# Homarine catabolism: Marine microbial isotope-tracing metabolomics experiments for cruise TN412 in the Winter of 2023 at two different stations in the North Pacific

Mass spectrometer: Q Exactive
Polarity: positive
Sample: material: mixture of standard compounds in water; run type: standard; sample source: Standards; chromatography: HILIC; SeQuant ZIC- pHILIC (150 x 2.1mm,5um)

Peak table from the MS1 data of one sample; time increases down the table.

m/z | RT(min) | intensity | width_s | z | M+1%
269.011 | 9.76 | 4.0e4 | 21 | - | -
115.095 | 9.76 | 3.7e4 | 59 | - | -
339.264 | 9.76 | 3.1e4 | 10 | - | -
151.035 | 9.76 | 2.8e4 | 11 | - | -
87.092 | 9.77 | 4.5e4 | 64 | - | -
329.280 | 9.77 | 3.0e4 | 8 | - | -
343.296 | 9.77 | 2.9e4 | 10 | - | -
137.082 | 9.79 | 3.5e4 | 31 | - | -
239.985 | 9.79 | 3.2e4 | 24 | - | -
139.123 | 9.79 | 2.7e4 | 4 | - | -
89.035 | 9.79 | 2.7e4 | 17 | - | -
336.326 | 9.80 | 4.7e4 | 32 | - | -
73.533 | 9.80 | 4.1e4 | 21 | - | -
140.107 | 9.80 | 3.7e4 | 26 | - | -
302.926 | 9.80 | 3.2e4 | 8 | - | -
383.400 | 9.80 | 3.2e4 | 6 | - | -
98.097 | 9.82 | 9.1e4 | 28 | - | -
159.121 | 9.82 | 3.9e4 | 16 | - | -
226.180 | 9.82 | 3.7e4 | 31 | - | -
127.075 | 9.82 | 3.1e4 | 8 | - | -
75.056 | 9.83 | 2.1e5 | 164 | - | -
353.936 | 9.83 | 3.3e4 | 8 | - | -
256.166 | 9.85 | 3.5e4 | 45 | - | -
315.159 | 9.85 | 3.3e4 | 12 | - | -
99.056 | 9.87 | 1.2e5 | 16 | - | -
285.070 | 9.87 | 7.1e4 | 11 | - | -
274.274 | 9.87 | 5.7e4 | 59 | - | -
432.062 | 9.87 | 4.7e4 | 15 | - | -
107.050 | 9.87 | 2.9e4 | 6 | - | -
102.128 | 9.88 | 3.6e4 | 46 | - | -
183.161 | 9.88 | 3.5e4 | 7 | - | -
158.093 | 9.88 | 3.4e4 | 8 | - | -
286.104 | 9.90 | 1.0e5 | 10 | - | -
168.069 | 9.90 | 4.1e4 | 28 | - | -
241.004 | 9.90 | 3.9e4 | 44 | - | -
284.035 | 9.91 | 7.9e4 | 8 | - | -
143.118 | 9.93 | 1.8e5 | 12 | - | -
147.113 | 9.93 | 6.8e4 | 7 | - | -
247.177 | 9.93 | 6.6e4 | 9 | - | -
439.104 | 9.93 | 4.2e4 | 10 | - | -
